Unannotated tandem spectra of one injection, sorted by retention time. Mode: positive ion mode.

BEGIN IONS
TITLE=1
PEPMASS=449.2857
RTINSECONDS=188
59.0628 999
367.2810 433
449.2795 134
389.2630 95
104.9909 28
315.2259 28
END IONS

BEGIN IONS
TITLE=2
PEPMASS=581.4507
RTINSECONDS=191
581.4537 999
302.1452 228
301.1410 193
303.1476 169
59.0617 110
521.2676 35
191.1513 25
413.2654 22
447.2387 18
521.1592 14
END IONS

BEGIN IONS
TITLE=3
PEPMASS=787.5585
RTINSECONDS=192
787.5623 999
443.2689 543
727.5408 235
397.2913 209
309.2107 148
653.5010 54
383.2464 52
635.4857 42
401.2555 39
618.3221 14
END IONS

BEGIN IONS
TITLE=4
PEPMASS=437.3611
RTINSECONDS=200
377.1256 999
261.0419 359
392.2844 282
217.0528 210
149.0223 164
150.0253 96
377.3280 82
377.2907 71
88.1121 64
420.3738 58
END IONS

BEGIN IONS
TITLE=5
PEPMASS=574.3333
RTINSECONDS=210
279.1587 999
149.0225 489
205.0850 377
574.3367 76
296.1861 40
539.4297 22
411.3091 12
427.3267 12
END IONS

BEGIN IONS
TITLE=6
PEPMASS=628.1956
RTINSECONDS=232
371.1008 999
355.0701 843
628.1950 747
445.1196 264
223.0625 235
266.9985 184
281.0507 182
341.0178 165
429.0887 141
593.1564 72
END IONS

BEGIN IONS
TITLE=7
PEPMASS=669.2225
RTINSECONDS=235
669.2225 999
59.0622 138
652.4736 42
279.0934 26
413.2732 23
652.4072 11
279.1311 11
606.9216 7
301.1430 6
END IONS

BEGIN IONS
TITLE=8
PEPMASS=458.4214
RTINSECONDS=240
458.4175 999
88.1122 956
398.2953 433
441.3167 191
441.3900 87
397.2895 63
423.3834 49
285.1679 47
286.1713 45
423.3094 39
END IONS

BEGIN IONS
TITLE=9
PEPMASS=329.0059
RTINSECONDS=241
312.3261 999
98.9844 191
329.0045 165
174.9924 101
252.9940 87
176.9873 59
250.9976 38
59.0638 29
269.1857 26
165.0310 24
END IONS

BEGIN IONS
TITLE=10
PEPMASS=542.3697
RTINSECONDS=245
542.3693 999
507.3338 598
525.4067 443
225.0058 184
507.4132 133
525.3596 111
235.0261 99
253.0396 98
192.1112 85
191.1024 85
END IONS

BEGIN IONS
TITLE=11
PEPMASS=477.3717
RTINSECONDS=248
477.3673 999
59.0622 202
460.2730 41
149.0220 39
86.0709 28
442.3265 27
88.1125 16
391.2887 13
460.2988 13
314.2716 12
END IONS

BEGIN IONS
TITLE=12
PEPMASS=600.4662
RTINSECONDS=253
600.4620 999
453.3564 134
415.2516 120
425.3242 65
327.1810 56
583.4464 36
133.0845 27
177.1102 16
299.1486 14
413.2653 13
END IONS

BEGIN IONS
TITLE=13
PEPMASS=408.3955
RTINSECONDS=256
149.0226 999
391.2842 616
167.0330 148
279.1585 106
261.1482 36
113.1320 31
71.0867 31
57.0720 18
121.0280 14
195.1224 14
END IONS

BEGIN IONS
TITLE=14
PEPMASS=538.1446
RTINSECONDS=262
223.0621 999
281.0517 970
538.1454 527
521.1196 510
207.0309 497
299.0606 179
297.0810 128
503.1097 109
521.3854 52
415.0385 39
END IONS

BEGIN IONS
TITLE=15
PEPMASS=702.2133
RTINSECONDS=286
702.2147 999
371.1008 508
355.0705 463
429.0874 375
445.1202 362
341.0182 205
281.0512 129
667.1772 125
223.0627 100
266.9985 82
END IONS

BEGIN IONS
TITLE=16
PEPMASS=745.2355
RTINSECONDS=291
745.2397 999
59.0632 87
413.2742 20
355.2792 20
391.2756 18
685.2343 13
355.2923 10
689.3359 10
689.3618 10
683.0248 10
END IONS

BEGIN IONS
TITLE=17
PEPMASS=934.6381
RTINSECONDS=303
934.6411 999
749.4266 183
693.3646 117
527.2990 88
731.4151 78
637.2990 72
805.4902 65
581.2385 49
471.2369 49
675.3537 47
END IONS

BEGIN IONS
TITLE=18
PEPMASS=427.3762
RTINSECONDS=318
185.1169 999
427.3768 930
139.1096 185
297.2431 175
121.0996 140
315.2513 138
382.4023 119
410.4007 110
88.1133 109
383.1755 106
END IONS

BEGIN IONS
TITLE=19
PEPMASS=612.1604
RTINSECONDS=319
612.1618 999
281.0501 978
355.0685 847
297.0824 586
223.0630 262
595.1309 240
371.1048 109
207.0302 109
266.9958 89
373.0788 72
END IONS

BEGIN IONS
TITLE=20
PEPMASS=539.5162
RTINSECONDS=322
539.5142 999
522.4153 676
88.1122 387
59.0621 167
191.1059 142
261.1079 134
252.1217 130
149.0954 105
452.4167 82
495.3095 64
END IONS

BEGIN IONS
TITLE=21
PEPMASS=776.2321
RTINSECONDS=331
776.2336 999
371.1013 372
355.0699 362
445.1200 220
429.0887 200
741.1941 177
281.0497 157
503.1068 151
341.0167 145
266.9980 60
END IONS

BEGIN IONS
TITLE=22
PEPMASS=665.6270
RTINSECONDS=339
665.6284 999
547.5180 313
59.0629 49
210.1857 23
648.4756 15
227.2099 12
630.4169 11
530.4888 10
630.5281 9
413.2739 9
END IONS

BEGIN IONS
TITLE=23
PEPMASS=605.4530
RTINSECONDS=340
605.4574 999
59.0627 104
570.3507 26
442.3258 13
215.1266 11
476.2356 10
327.1753 8
545.3848 7
239.1444 7
88.1123 6
END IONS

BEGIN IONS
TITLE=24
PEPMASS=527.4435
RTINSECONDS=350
527.4406 999
59.0624 189
510.3902 45
509.4261 38
467.2737 37
492.3892 34
414.2470 28
492.4277 24
249.2017 22
510.4213 21
END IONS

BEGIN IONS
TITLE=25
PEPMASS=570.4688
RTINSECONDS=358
570.4701 999
493.3895 703
535.4348 507
223.0958 334
241.1068 213
195.1008 124
119.0857 78
510.4159 50
133.1003 47
213.1105 37
END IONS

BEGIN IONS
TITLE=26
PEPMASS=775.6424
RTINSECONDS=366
717.5907 999
184.0728 218
775.6447 165
699.5794 11
END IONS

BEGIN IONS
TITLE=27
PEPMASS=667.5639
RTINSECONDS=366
667.5576 999
59.0637 118
END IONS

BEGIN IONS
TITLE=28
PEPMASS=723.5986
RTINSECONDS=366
723.5984 999
664.5229 241
540.5281 103
510.5248 15
516.5164 10
534.5181 8
END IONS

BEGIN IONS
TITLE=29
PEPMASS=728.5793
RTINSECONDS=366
717.5895 999
680.5027 312
728.5805 272
184.0726 242
556.5059 157
718.6055 67
718.5792 67
681.5037 62
699.0176 23
711.4925 16
END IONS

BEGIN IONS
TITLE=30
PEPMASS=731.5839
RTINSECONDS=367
723.5948 999
731.5875 532
680.4977 326
664.5269 311
724.5938 245
556.5040 183
540.5219 138
681.5181 64
510.5130 41
557.4837 28
END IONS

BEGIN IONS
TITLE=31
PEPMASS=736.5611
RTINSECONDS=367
736.5616 999
534.5217 90
516.5168 73
707.0178 57
707.5319 48
469.8035 25
535.5328 16
517.5240 15
696.4648 15
535.5097 13
END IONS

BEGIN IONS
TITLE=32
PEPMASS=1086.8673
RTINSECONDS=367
717.5907 999
739.5765 682
1086.8694 451
680.5048 181
184.0738 167
718.5861 144
740.5822 124
718.6204 114
681.5252 42
680.5436 35
END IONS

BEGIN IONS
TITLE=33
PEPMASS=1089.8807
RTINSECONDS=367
739.5726 999
1089.8818 731
723.5979 298
740.5821 297
680.4937 185
664.5185 82
556.4976 75
681.5151 45
724.6066 35
540.5338 27
END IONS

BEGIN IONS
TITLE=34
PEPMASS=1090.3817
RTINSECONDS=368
1090.3789 999
739.5660 954
740.5653 294
740.5929 193
723.5932 177
680.4925 143
741.5685 104
724.5897 103
556.5114 81
724.6238 78
END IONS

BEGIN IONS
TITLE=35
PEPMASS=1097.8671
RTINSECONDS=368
739.5681 999
1097.8611 457
740.5699 180
680.4986 172
556.5079 35
681.5140 25
681.4775 18
END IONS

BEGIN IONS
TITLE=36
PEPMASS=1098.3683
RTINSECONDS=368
739.5690 999
1098.3676 696
740.5749 623
680.4935 174
681.4882 70
556.4946 57
741.5743 55
741.6028 28
681.5278 22
556.5216 20
END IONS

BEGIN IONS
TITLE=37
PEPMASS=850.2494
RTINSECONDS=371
850.2515 999
355.0697 427
371.1010 324
445.1199 206
815.2145 181
429.0880 171
341.0172 121
281.0501 109
503.1048 67
266.9982 50
END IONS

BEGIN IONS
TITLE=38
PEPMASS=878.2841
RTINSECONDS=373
878.2780 999
818.5421 100
822.4490 97
861.4512 22
818.4903 16
816.1304 16
816.2188 16
872.4657 14
793.5254 13
780.5360 13
END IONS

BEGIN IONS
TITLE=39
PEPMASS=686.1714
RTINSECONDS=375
391.2842 999
279.1593 340
149.0225 283
523.4712 200
355.0708 92
205.0847 77
167.0327 70
371.1001 65
427.3042 52
441.3201 49
END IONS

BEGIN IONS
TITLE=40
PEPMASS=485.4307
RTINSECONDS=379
485.4278 999
59.0645 235
468.3671 86
60.0869 10
END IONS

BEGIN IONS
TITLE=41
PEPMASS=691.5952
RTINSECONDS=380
413.2663 999
691.5991 419
301.1404 342
88.1135 36
END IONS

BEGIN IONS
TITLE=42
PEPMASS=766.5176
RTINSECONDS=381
581.5419 999
580.5396 213
579.5336 169
292.2270 34
END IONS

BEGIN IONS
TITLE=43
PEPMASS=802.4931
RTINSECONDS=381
802.4955 999
715.4606 603
532.2319 296
445.2036 202
223.9704 31
579.5297 26
413.2811 16
389.1768 16
463.2145 12
758.9756 9
END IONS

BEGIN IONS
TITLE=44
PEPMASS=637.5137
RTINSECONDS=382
637.5159 999
59.0628 104
620.4875 28
635.4660 14
350.1914 8
577.2994 6
END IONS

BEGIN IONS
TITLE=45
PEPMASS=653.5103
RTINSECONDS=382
653.5063 999
59.0629 79
413.2680 35
515.3928 31
636.4573 21
635.5140 21
593.3774 15
375.3105 12
636.6033 10
635.4215 10
END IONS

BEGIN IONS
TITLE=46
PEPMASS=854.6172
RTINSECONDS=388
854.6241 999
579.5339 336
796.5139 83
767.5414 48
580.5333 48
794.4833 41
796.5609 31
309.2819 28
813.4630 26
837.6686 25
END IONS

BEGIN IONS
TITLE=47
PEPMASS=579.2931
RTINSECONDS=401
301.1394 999
579.2919 204
253.2505 13
END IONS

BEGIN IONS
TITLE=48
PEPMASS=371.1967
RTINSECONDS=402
371.1988 999
59.0624 925
268.9766 659
129.0531 307
166.9535 171
111.0437 117
147.0644 111
266.9766 91
241.1797 88
88.1122 77
END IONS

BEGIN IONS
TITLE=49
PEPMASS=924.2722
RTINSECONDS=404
924.2712 999
371.1011 309
355.0698 308
429.0885 272
445.1197 195
889.2332 183
341.0173 103
281.0503 77
519.1357 46
503.1071 45
END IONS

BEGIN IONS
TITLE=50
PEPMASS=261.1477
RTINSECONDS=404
98.9755 999
140.0036 270
99.9806 250
159.0310 161
158.9937 116
208.1665 114
201.0246 112
201.0056 100
141.0019 94
141.0405 73
END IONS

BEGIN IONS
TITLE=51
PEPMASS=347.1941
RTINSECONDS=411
69.0457 999
330.0085 112
279.0942 90
287.1704 78
174.1268 71
59.0619 59
330.2059 45
98.9843 35
88.1122 30
286.9477 21
END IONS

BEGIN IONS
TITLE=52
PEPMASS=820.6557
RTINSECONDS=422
762.6010 999
820.6555 192
184.0728 111
END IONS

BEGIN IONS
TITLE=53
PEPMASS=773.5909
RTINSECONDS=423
762.6041 999
773.5995 194
184.0722 163
763.6067 126
725.5056 108
492.3393 63
601.5250 40
146.9834 29
602.5289 25
601.4985 25
END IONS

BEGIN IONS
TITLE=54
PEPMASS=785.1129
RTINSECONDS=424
726.5121 999
602.5191 475
725.5158 332
601.5135 222
580.5399 183
579.5363 139
146.9794 125
END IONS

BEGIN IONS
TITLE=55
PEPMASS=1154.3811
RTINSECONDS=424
784.5770 999
1154.3640 364
762.5900 349
558.5383 311
784.6045 215
574.5019 171
1154.3911 168
1146.2532 167
575.4932 158
784.5271 138
END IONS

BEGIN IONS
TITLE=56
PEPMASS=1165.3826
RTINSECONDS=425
784.5795 999
1165.3799 445
785.5904 240
725.4941 69
611.5734 67
614.4500 62
601.5034 43
601.5397 31
552.5432 29
612.6105 29
END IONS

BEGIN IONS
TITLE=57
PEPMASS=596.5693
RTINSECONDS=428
534.5273 999
533.4579 790
264.2681 701
596.5735 508
578.5308 265
579.5224 205
561.4689 176
552.5396 172
547.4655 118
504.5127 113
END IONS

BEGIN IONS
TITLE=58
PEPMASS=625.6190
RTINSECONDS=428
625.6224 999
534.5271 805
552.5309 370
264.2669 279
74.0966 176
516.5223 95
252.2610 31
534.5668 22
282.2703 16
282.2828 16
END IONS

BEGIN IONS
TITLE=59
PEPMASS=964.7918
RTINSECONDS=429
574.5178 999
964.7980 520
413.2657 185
END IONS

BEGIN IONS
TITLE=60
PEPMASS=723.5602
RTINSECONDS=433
582.5430 999
723.5607 943
580.5363 245
581.5407 193
579.5322 23
END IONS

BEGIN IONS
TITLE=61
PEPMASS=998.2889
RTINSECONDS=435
998.2897 999
371.1010 235
355.0694 215
429.0887 184
445.1197 160
963.2538 148
503.1071 94
281.0496 79
341.0174 77
519.1365 35
END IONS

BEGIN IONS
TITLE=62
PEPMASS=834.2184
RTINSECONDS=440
834.2213 999
371.1007 302
355.0703 250
445.1192 195
429.0869 147
341.0182 90
281.0511 72
266.9988 43
223.0618 30
297.0837 22
END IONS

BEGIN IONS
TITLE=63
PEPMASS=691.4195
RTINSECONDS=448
413.2656 999
691.4171 322
301.1406 317
END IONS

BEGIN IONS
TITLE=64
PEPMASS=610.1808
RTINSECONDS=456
610.1844 999
355.0696 398
281.0540 113
221.0790 87
415.0247 65
400.9858 56
267.0156 55
207.0343 40
266.9943 39
147.0653 39
END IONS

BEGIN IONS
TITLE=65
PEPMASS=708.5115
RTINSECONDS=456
708.5084 999
663.4521 416
607.3879 184
551.3273 122
495.2664 101
439.1997 7
307.1122 6
END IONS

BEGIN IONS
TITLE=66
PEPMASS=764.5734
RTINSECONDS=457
764.5701 999
579.5364 365
102.1281 147
663.4571 45
101.1074 12
607.3915 12
495.2683 7
327.2864 6
762.1335 6
551.3402 6
END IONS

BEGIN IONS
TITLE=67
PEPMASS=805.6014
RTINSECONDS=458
143.1534 999
805.5991 581
143.1178 190
414.2688 188
142.1317 78
415.2696 76
413.2634 63
745.4984 34
415.2932 28
413.2820 25
END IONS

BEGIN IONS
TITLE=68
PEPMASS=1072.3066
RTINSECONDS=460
1072.3077 999
355.0698 201
371.1011 187
1037.2721 148
429.0885 137
445.1201 135
503.1070 68
341.0177 61
281.0508 57
519.1395 26
END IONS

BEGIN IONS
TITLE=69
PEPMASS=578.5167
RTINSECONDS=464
308.2575 999
301.1384 699
264.2684 372
578.5215 346
534.5194 291
543.2703 75
561.5230 67
561.3240 42
561.4611 42
247.2468 40
END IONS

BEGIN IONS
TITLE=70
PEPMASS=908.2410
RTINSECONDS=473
908.2376 999
371.1004 163
355.0703 153
445.1205 106
429.0866 78
341.0180 44
281.0491 38
266.9974 17
519.1395 16
223.0638 14
END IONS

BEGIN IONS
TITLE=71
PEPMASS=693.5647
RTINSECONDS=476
693.5628 999
415.2671 205
414.2664 200
413.2645 73
302.1394 47
301.1433 43
579.5307 35
303.1429 28
413.2440 18
302.1642 7
END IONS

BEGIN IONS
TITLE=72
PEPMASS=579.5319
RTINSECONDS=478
301.1407 999
579.5327 207
END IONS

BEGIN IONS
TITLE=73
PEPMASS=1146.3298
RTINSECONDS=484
1146.3284 999
355.0685 146
1111.2926 130
371.1010 125
429.0884 118
445.1190 95
341.0157 40
503.1064 39
281.0498 38
519.1386 20
END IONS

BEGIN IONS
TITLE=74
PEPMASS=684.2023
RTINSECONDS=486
684.2040 999
429.0887 272
341.0181 159
355.0701 102
221.0837 41
281.0503 29
207.0312 24
266.9979 22
400.9849 20
147.0648 12
END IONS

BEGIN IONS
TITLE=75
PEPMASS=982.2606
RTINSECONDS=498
982.2579 999
371.1008 153
355.0691 135
445.1187 106
429.0882 68
341.0169 46
281.0512 39
519.1387 21
503.1062 18
266.9972 17
END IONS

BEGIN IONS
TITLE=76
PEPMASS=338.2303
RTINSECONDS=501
59.0622 999
321.3153 196
60.0827 164
60.0655 131
303.3035 104
149.0229 45
256.2621 43
279.1584 35
135.1155 33
69.0709 25
END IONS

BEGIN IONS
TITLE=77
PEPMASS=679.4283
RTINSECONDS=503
679.4330 999
511.2422 617
623.3672 315
567.3058 288
455.1798 105
399.1197 27
581.5367 21
662.4498 12
343.0515 12
END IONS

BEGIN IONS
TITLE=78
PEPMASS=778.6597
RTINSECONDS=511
743.6230 999
778.6587 876
473.3300 272
221.0466 212
761.6370 122
725.6142 105
461.2880 71
193.0148 48
713.5727 46
731.5768 45
END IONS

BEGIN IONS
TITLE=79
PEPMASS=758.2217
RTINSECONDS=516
758.2241 999
281.0510 148
503.1066 122
429.0897 74
341.0186 65
355.0698 46
415.0371 43
221.0833 29
147.0642 15
207.0314 13
END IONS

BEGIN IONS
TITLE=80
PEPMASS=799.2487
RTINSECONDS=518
799.2498 999
392.2867 104
391.2816 98
59.0619 72
149.0221 34
737.4771 14
167.0304 13
702.7897 12
739.1316 9
736.9260 9
END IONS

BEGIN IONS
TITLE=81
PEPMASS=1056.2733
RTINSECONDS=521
1056.2775 999
371.1008 139
355.0698 114
445.1200 88
429.0885 67
341.0167 38
281.0503 29
519.1394 20
266.9989 13
503.1080 13
END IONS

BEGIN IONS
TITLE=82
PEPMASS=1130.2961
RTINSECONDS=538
1130.2969 999
371.1003 139
355.0687 102
445.1188 95
429.0883 66
341.0164 33
281.0508 28
519.1385 21
503.1077 17
266.9990 15
END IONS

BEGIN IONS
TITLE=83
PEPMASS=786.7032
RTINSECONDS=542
786.6993 999
207.9961 302
88.1144 103
579.5460 77
601.5245 76
699.5145 67
699.4707 57
579.5180 57
601.5480 32
120.9695 22
END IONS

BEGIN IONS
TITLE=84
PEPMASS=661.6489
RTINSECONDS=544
626.6129 999
661.6462 130
360.3534 73
346.3363 60
301.1410 35
644.6327 24
644.6172 12
END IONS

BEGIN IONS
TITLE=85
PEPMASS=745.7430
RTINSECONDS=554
88.1133 999
680.6270 441
685.6187 267
88.0763 162
679.6353 154
475.3086 51
679.5911 41
639.6361 20
END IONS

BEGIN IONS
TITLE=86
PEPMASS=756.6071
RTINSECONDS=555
756.6066 999
696.5821 385
337.2408 194
397.2971 18
633.5643 12
416.3109 10
636.5381 6
754.1656 5
338.2573 5
END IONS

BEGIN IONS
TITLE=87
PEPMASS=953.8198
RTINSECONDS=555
640.6282 999
675.6672 295
279.1585 229
953.8250 69
205.0855 65
360.3529 60
149.0230 53
658.6392 35
639.6235 19
END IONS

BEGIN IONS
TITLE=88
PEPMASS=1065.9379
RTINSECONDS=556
391.2848 999
640.6306 710
1065.9425 388
675.6654 321
149.0215 95
279.1578 59
408.3069 36
360.3549 36
167.0336 35
658.6308 33
END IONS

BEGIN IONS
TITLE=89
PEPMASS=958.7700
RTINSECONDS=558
680.6223 999
958.7746 352
301.1410 241
663.4549 16
679.6169 10
END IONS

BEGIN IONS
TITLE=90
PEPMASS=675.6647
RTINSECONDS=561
640.6301 999
360.3521 146
675.6649 136
658.6405 24
END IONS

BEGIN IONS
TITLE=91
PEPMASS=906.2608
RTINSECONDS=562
906.2621 999
429.0885 177
355.0703 118
341.0179 47
281.0515 37
221.0842 30
503.1089 15
889.2381 14
295.1042 12
207.0311 11
END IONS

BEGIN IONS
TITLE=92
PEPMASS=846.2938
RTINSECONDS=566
846.2839 999
295.1023 285
221.0821 258
369.1183 217
786.6653 158
744.6237 151
828.7218 141
786.6896 123
281.0486 114
786.4987 76
END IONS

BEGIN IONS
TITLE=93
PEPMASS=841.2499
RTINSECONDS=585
355.0703 999
371.1011 905
841.2471 848
281.0502 500
429.0905 402
445.1199 399
341.0183 296
776.5500 225
764.5098 219
297.0825 206
END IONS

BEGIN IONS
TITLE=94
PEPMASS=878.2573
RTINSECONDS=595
355.0687 999
878.2562 951
371.1010 888
445.1193 426
429.0881 409
281.0492 370
341.0155 305
297.0828 151
223.0622 137
503.1061 134
END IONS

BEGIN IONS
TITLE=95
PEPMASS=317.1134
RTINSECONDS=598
317.1138 999
256.9646 190
299.1657 32
128.9524 30
98.9758 28
88.1122 23
282.2139 17
282.2517 17
238.8757 15
102.0874 15
END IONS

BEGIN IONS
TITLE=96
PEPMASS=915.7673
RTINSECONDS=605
915.7654 999
355.0696 502
371.0999 458
445.1204 215
429.0871 201
281.0494 157
372.1041 142
356.0703 140
341.0158 136
446.1183 85
END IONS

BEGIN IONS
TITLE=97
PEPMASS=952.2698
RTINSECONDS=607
952.2766 999
355.0704 781
371.1015 756
445.1208 429
429.0886 388
341.0172 281
281.0509 264
845.5430 224
266.9990 124
503.1096 107
END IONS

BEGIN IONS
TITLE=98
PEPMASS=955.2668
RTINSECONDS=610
955.2791 999
355.0715 211
371.1022 188
373.1015 118
356.0695 112
429.0923 108
357.0688 101
372.1008 92
281.0519 91
848.5490 79
END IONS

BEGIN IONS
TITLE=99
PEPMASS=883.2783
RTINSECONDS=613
883.2773 999
579.8233 183
578.8171 177
580.8290 115
610.8734 101
611.8784 96
612.8871 54
581.8337 46
613.8929 24
577.8137 15
END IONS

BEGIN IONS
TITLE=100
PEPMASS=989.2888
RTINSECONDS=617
989.2815 999
907.2813 393
355.0711 386
371.1019 323
445.1217 210
429.0906 210
281.0505 154
341.0195 129
266.9986 72
372.0976 68
END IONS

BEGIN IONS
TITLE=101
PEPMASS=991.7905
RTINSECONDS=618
991.7839 999
907.2850 525
371.0989 203
355.0682 169
372.1016 108
357.0674 103
906.2755 100
341.0194 96
356.0694 96
910.5289 88
END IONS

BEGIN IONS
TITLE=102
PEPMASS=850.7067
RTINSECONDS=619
815.6619 999
850.7008 759
799.6302 708
547.3511 237
785.6207 153
295.0678 137
817.6419 72
833.6684 68
833.6957 64
551.4946 63
END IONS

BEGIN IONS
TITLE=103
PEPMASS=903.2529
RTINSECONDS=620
598.8661 999
614.8920 571
597.8586 561
903.2425 254
613.8919 239
599.8633 39
615.8969 32
596.8558 22
END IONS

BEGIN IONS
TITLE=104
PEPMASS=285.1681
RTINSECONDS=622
285.1672 999
155.0308 210
229.1035 145
181.0120 83
165.0027 81
226.9962 67
142.0849 33
173.0414 29
201.1237 23
88.1138 23
END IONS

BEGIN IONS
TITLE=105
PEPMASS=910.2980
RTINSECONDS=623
910.3061 999
606.8480 180
607.8550 169
605.8405 158
608.8598 141
609.8649 132
610.8740 90
611.8812 64
612.8874 35
613.8947 12
END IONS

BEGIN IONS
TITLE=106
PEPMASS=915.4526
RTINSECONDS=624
611.8794 999
610.8731 925
612.8853 796
613.8924 439
609.8688 175
614.8973 71
912.4103 30
608.8649 11
END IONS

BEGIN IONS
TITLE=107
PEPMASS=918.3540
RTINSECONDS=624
613.8907 999
918.3525 878
614.8989 419
612.8851 319
615.8924 252
611.9058 54
615.5227 50
915.4220 41
END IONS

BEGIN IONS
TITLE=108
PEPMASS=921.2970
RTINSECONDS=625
921.3056 999
615.8994 169
616.9024 150
614.8960 104
613.8909 34
632.8542 9
633.8618 8
612.8846 7
918.3620 7
611.8807 6
END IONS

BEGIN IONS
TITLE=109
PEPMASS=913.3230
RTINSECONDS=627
913.3224 999
609.8688 406
608.8621 365
610.8751 356
611.8801 247
612.8876 147
613.8915 68
607.8539 34
614.9030 9
END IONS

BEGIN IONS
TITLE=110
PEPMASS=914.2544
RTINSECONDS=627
610.8759 999
609.8685 910
611.8810 809
612.8872 501
613.8939 222
608.8625 109
614.8915 40
911.4051 19
914.2469 17
END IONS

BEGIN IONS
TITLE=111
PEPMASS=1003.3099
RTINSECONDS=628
921.2971 999
918.2822 263
102.1272 70
985.5064 35
985.3157 31
959.2986 30
959.2532 24
943.8504 24
103.1308 23
922.3013 21
END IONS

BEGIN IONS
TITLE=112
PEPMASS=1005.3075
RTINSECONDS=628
923.3076 999
1005.3013 970
920.2964 247
922.2982 18
961.3043 16
613.9005 12
END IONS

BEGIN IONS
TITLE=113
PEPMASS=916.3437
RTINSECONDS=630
916.3403 999
611.8801 448
612.8867 415
613.8919 169
610.8724 47
614.8957 19
913.4113 6
END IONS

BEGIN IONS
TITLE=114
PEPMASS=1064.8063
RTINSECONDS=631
1064.8046 999
355.0685 234
371.1008 209
445.1190 160
429.0881 157
356.0707 117
372.1020 104
281.0508 94
922.3033 91
341.0153 81
END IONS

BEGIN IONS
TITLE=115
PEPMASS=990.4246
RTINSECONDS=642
990.4246 999
909.5190 37
955.6344 34
59.0629 28
955.8306 27
973.8492 22
924.2974 22
895.5176 21
744.4356 19
927.5378 16
END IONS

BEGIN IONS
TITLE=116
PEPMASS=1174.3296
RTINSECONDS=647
1174.3328 999
371.1013 469
355.0688 455
445.1186 306
429.0862 302
341.0182 148
281.0509 118
503.1107 109
356.0688 50
519.1478 46
END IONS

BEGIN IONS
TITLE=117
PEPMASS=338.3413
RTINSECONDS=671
338.3426 999
59.0620 994
60.0822 299
149.0228 122
60.0644 117
321.3072 98
256.2574 61
88.1127 61
279.1591 61
303.3099 40
END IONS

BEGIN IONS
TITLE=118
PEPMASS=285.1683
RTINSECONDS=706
285.1667 999
155.0304 188
226.9955 138
229.1028 114
181.0148 72
165.0035 48
225.0507 29
142.0845 22
173.0422 22
201.1212 17
END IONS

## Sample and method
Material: lipid standards
Run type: standard
Method: QTOF positive mode
Data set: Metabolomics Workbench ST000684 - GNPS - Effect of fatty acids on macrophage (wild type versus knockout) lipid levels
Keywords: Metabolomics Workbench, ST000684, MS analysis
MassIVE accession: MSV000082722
